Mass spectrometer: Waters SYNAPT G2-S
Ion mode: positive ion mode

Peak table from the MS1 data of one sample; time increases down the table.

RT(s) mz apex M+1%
794 985.328 7.7e3 -
794 1112.022 5.1e3 -
794 160.964 3.5e3 -
794 318.792 1.6e3 -
794 122.964 1.2e3 -
795 246.862 5.5e3 -
795 141.959 5.2e3 -
795 116.975 4.6e3 -
795 230.890 3.9e3 -
795 260.889 2.8e3 -
795 248.862 9.2e2 -
795 115.965 7.8e2 -
796 1101.712 9.2e3 -
796 114.959 1.4e3 -
796 112.980 1.1e3 -
797 111.969 8.4e2 -
798 249.871 4.4e2 -
799 277.891 6.0e2 -
799 112.956 5.6e2 -
800 137.988 1.5e3 8
801 258.886 7.8e2 -
805 116.951 4.4e2 -
806 158.962 4.4e2 -
808 195.912 5.4e2 -
810 159.957 1.4e3 -
810 173.984 4.2e2 -
832 116.976 5.3e2 -
880 159.958 6.5e2 -
